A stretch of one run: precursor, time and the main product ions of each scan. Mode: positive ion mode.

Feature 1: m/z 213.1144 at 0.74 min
64.984  39
81.035  39
196.098  39
196.123  39
197.203  39
213.113  560
213.117  999

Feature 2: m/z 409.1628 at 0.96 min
149.020  47
150.025  47
298.090  47
304.982  47
308.158  47
312.898  47
364.896  93
367.240  93
392.281  93
409.165  999

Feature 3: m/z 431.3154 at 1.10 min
59.060  40
104.996  40
395.281  124
395.301  245
413.285  80
431.312  959
431.318  999

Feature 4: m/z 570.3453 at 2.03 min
177.111  281
446.810  141
464.839  141
508.849  141
570.343  999

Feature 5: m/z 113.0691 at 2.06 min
55.022  500
58.066  500
69.033  999
69.042  500
70.066  500
71.063  500
84.077  500
85.066  500
113.066  999

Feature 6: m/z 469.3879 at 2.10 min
59.060  54
88.115  109
415.347  168
415.364  168
433.353  277
433.368  168
449.945  54
451.321  54
469.385  999
469.394  668

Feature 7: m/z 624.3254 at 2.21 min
542.294  109
542.314  168
542.340  223
564.224  109
564.237  277
564.301  109
564.308  168
624.318  999
624.332  554

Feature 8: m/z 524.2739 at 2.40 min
481.239  178
524.273  999

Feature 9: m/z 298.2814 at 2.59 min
135.122  103
248.242  160
256.959  160
256.970  160
266.243  103
266.257  263
282.046  160
298.283  999

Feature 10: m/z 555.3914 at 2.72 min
184.071  98
496.313  98
496.348  152
497.327  500
497.334  798
497.340  999
497.349  651
497.368  201
538.306  152
555.383  450

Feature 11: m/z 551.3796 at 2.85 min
296.094  37
346.328  37
464.295  37
492.327  37
492.403  37
493.363  37
505.103  37
507.064  37
551.372  999
551.386  767

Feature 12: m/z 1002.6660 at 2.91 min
991.637  253
991.655  284
991.672  472
991.681  410
992.687  157
1002.661  999
1002.670  839
1002.679  450

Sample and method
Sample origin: Homo sapiens
Preparation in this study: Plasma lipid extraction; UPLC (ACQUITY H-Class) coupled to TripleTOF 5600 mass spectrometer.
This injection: material: plasma; clinical group: healthy control
Data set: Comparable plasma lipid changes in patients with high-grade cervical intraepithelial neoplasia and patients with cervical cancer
